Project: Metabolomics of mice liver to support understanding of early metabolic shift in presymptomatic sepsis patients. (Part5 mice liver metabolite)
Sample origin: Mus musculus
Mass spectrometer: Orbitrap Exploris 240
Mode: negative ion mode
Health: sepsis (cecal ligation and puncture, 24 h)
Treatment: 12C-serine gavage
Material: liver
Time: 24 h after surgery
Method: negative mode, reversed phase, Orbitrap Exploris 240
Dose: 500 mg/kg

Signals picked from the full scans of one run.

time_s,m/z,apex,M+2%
276,407.052,1.5e5,-
276,365.932,1.3e5,-
276,445.944,1.1e5,-
276,407.898,9.6e4,-
276,375.960,9.3e4,-
276,331.036,8.6e4,-
276,385.989,8.6e4,-
276,332.959,8.0e4,-
276,455.973,7.7e4,-
276,400.962,7.5e4,-
276,392.930,6.0e4,-
276,111.020,5.2e4,-
276,437.967,5.0e4,-
276,394.946,4.2e4,-
276,426.911,4.1e4,-
276,633.840,4.0e4,-
276,110.976,2.8e4,-
277,136.863,1.4e5,-
279,129.867,1.3e5,-
279,223.902,1.0e5,-
279,265.890,5.6e4,-
279,246.965,3.8e4,-
280,238.875,1.3e5,-
280,145.881,4.4e4,-
280,171.879,4.1e4,-
280,210.879,3.4e4,-
280,119.908,2.9e4,-
281,123.902,1.6e5,-
281,293.885,9.3e4,-
281,303.913,6.8e4,-
281,275.919,5.7e4,-
281,220.909,4.2e4,-
282,125.899,5.0e4,-
282,216.871,3.2e4,-
283,182.897,8.7e4,-
283,178.880,5.9e4,-
283,159.869,5.7e4,-
283,180.879,3.5e4,-
284,161.046,1.3e5,-
284,197.890,7.8e4,-
284,153.900,7.7e4,-
284,249.934,4.8e4,-
284,285.909,4.5e4,-
284,318.798,3.8e4,-
285,326.830,1.7e5,-
285,185.845,1.0e5,-
285,316.801,5.8e4,-
285,141.868,4.5e4,-
285,199.887,3.2e4,-
285,231.135,1.1e5,-
285,265.877,2.9e4,-
286,197.808,1.1e5,-
286,255.822,9.1e4,-
286,195.811,8.6e4,-
287,298.070,1.1e5,-
287,137.036,3.3e4,-
290,213.873,1.0e5,-
290,257.819,9.0e4,-
290,283.856,8.0e4,-
290,199.805,5.2e4,-
290,165.844,6.7e4,-
291,230.843,5.6e4,-
291,240.872,5.2e4,-
291,122.894,4.4e4,-
292,404.846,3.5e4,-
294,187.873,1.4e5,-
294,167.928,1.1e5,-
294,656.715,8.9e4,-
294,133.907,8.8e4,-
294,252.916,6.7e4,-
294,242.887,6.5e4,-
294,226.901,6.4e4,-
294,143.884,5.8e4,-
294,279.906,5.0e4,-
294,158.908,4.5e4,-
294,484.789,4.0e4,-
294,463.793,2.9e4,-
295,123.878,8.4e4,-
295,91.912,7.5e4,-
295,224.895,3.9e4,-
297,521.774,4.5e4,-
297,157.899,4.3e4,-
297,210.879,4.0e4,-
298,189.870,1.0e5,-
298,228.846,9.6e4,-
298,150.876,4.1e4,-
299,219.863,1.7e5,-
299,248.904,1.0e5,-
299,201.889,9.3e4,-
299,476.093,6.9e4,-
300,201.124,8.1e4,-
301,295.882,3.4e4,-
301,116.929,1.7e5,-
301,148.879,1.1e5,-
301,91.912,6.2e4,-
301,289.934,5.0e4,-
301,136.902,4.4e4,-
303,259.130,9.0e4,-
303,414.945,8.6e4,-
303,469.955,4.1e4,-
